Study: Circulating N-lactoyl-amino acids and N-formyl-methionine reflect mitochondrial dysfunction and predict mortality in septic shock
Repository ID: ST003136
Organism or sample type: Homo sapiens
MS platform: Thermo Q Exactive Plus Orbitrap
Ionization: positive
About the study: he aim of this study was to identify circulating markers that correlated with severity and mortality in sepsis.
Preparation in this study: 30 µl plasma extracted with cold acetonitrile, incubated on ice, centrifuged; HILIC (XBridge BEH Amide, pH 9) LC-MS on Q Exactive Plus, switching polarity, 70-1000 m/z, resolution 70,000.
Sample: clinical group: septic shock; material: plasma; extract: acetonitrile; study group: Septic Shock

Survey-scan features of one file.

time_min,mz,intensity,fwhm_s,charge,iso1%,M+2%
3.83,275.160,1.3e6,6,1,13,-
3.83,270.135,1.2e6,5,-,-,-
3.83,120.044,1.0e6,5,-,-,-
3.83,257.150,6.8e5,6,-,-,-
3.83,219.044,6.5e5,5,-,-,-
3.83,374.109,5.4e5,5,-,-,-
3.83,371.138,5.2e5,12,1,16,-
3.83,204.087,5.2e5,5,-,-,-
3.83,593.544,5.0e5,8,-,-,-
3.83,556.855,4.7e5,9,3,51,-
3.83,586.206,4.3e5,10,3,74,-
3.83,138.055,4.1e5,6,-,-,-
3.83,593.710,3.9e5,8,-,-,-
3.83,564.193,3.8e5,11,3,75,-
3.83,100.112,3.7e5,10,-,-,-
3.83,578.868,3.6e5,10,2,64,-
3.83,275.106,3.4e5,6,-,-,-
3.83,549.350,3.4e5,11,3,86,-
3.83,335.067,3.3e5,13,-,-,-
3.83,691.235,3.1e5,7,-,-,-
3.83,252.113,3.0e5,5,-,-,-
3.83,571.363,3.0e5,7,3,164,-
3.83,664.619,2.9e5,8,-,-,-
3.83,564.026,2.9e5,7,3,137,-
3.83,235.099,2.9e5,6,-,-,-
3.83,243.069,2.8e5,7,-,-,-
3.83,301.097,2.7e5,7,-,-,-
3.83,601.048,2.5e5,12,3,62,-
3.83,231.134,2.4e5,7,-,-,-
3.83,373.113,2.4e5,5,-,-,-
3.83,586.038,2.3e5,7,3,162,-
3.83,542.013,2.3e5,12,3,98,-
3.83,593.878,2.2e5,11,-,-,-
3.83,691.035,2.1e5,12,-,-,-
3.83,859.537,2.1e5,7,-,-,-
3.83,682.430,2.1e5,10,-,-,-
3.83,699.840,2.0e5,12,-,-,-
3.83,221.092,2.0e5,5,-,-,-
3.83,578.701,1.9e5,11,2,93,-
3.83,655.613,1.9e5,9,-,-,-
